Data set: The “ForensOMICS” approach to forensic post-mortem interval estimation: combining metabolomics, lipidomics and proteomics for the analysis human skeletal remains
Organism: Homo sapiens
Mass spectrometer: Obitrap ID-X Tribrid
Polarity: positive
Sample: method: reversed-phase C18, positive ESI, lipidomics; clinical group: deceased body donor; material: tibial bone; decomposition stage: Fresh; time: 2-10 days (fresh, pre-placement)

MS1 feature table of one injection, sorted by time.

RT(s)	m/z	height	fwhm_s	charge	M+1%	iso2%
774	885.5511	8.4e5	6	-	-	-
774	863.5398	8.1e5	9	2	133	-
774	776.5756	6.9e5	4	-	-	-
774	815.5820	6.1e5	3	-	-	-
774	380.3390	6.1e5	6	-	-	-
774	614.4499	6.1e5	5	-	-	-
774	600.4695	2.3e6	7	1	37	-
774	788.6113	1.8e6	9	-	-	-
774	775.9879	1.6e6	4	-	-	-
774	687.9360	1.6e6	4	-	-	-
774	857.7488	1.1e6	8	-	-	-
774	946.6548	1.1e6	3	-	-	-
774	577.3683	8.6e5	6	-	-	-
774	513.4198	8.1e5	7	-	-	-
774	672.5276	6.4e5	9	-	-	-
775	596.7139	5.9e5	3	-	-	-
775	824.7715	2.3e6	6	1	50	-
775	910.7844	5.4e5	10	-	-	-
777	897.7328	8.5e5	13	1	75	-
777	776.4895	1.0e6	7	-	-	-
777	925.1448	8.2e5	9	-	-	-
777	884.7690	7.5e5	11	-	-	-
777	582.0388	7.0e5	3	-	-	-
777	1054.7743	6.5e5	4	-	-	-
778	890.7796	1.7e6	2	-	-	-
778	900.8034	1.6e6	2	-	-	-
778	847.7605	1.1e6	3	-	-	-
778	846.7562	1.1e6	2	-	-	-
778	822.7555	9.6e5	3	-	-	-
778	933.7924	7.3e5	2	-	-	-
779	666.4251	5.3e5	6	-	-	-
781	956.8642	8.0e5	7	1	73	-
781	771.5550	6.8e5	24	-	-	-
781	837.5932	5.6e5	12	-	-	-
781	705.9874	5.5e5	5	-	-	-
781	673.4965	5.5e5	8	-	-	-
783	869.7580	1.2e6	10	1	68	-
785	556.8613	5.6e5	5	-	-	-
785	611.7231	5.4e5	3	-	-	-
786	944.8645	8.7e5	6	1	71	-
787	921.7891	1.2e6	5	1	40	-
787	910.6271	6.3e5	3	-	-	-
788	862.7867	5.7e5	6	1	64	-
788	834.7921	9.7e5	7	1	61	-
789	808.7763	5.7e5	6	1	70	-
791	860.8071	7.0e5	9	1	64	-
794	874.7866	2.0e6	2	-	-	-
794	849.7742	9.7e5	5	-	-	-
795	798.5028	7.5e5	3	-	-	-
795	815.5804	6.3e5	8	-	-	-
795	837.5925	5.5e5	4	-	-	-
799	958.8806	2.0e6	5	1	64	-
799	935.8052	1.8e6	5	1	68	25
801	925.7631	7.6e5	9	1	90	-
801	960.8892	5.9e5	8	-	-	-
801	899.7478	5.7e5	5	1	53	-
802	946.8796	5.4e5	7	1	80	-
803	852.8023	8.3e5	6	-	-	-
803	990.1811	6.4e5	10	-	-	-
804	902.8176	2.1e6	5	1	62	-
804	848.7706	2.0e6	4	-	-	-
804	900.8023	1.4e6	4	1	53	-
804	820.7400	1.2e6	3	1	39	-
804	846.7550	1.1e6	6	-	-	-
804	916.7964	1.0e6	3	-	-	-
804	888.7658	9.3e5	4	-	-	-
804	850.7834	8.4e5	4	1	64	-
804	822.7537	7.7e5	8	-	-	-
804	681.1424	5.4e5	27	-	-	-
805	849.7735	1.0e6	6	-	-	-
805	845.0892	6.1e5	15	-	-	-
806	671.1306	5.7e5	5	-	-	-
808	637.1161	9.6e5	8	-	-	-
811	479.3111	6.5e5	4	-	-	-
811	523.6711	6.2e5	5	-	-	-
812	695.8179	6.5e5	5	-	-	-
812	510.3686	5.6e5	12	-	-	-
817	876.8007	1.7e6	2	-	-	-
817	902.8167	1.7e6	2	1	57	-
817	874.7859	1.5e6	2	1	53	-
817	848.7700	1.4e6	2	-	-	-
817	510.0346	1.2e6	26	-	-	-
817	892.8341	8.3e5	5	-	-	-
817	850.7831	6.3e5	5	-	-	-
817	554.7292	6.1e5	7	-	-	-
818	642.1130	7.9e5	10	-	-	-
818	447.3490	6.0e5	4	-	-	-
819	862.8233	1.2e6	4	1	58	-
819	705.5150	6.1e5	5	-	-	-
819	867.7783	6.0e5	4	-	-	-
819	836.8077	1.0e6	4	1	46	-
819	859.1046	1.0e6	6	-	-	-
819	946.6560	8.3e5	4	-	-	-
819	967.6663	6.7e5	9	-	-	-
819	640.7407	6.6e5	5	-	-	-
825	946.6555	8.0e5	5	-	-	-
825	611.0545	7.6e5	23	-	-	-
825	681.1426	6.2e5	10	-	-	-
825	596.3793	9.4e5	12	-	-	-
827	874.7866	7.4e5	5	-	-	-
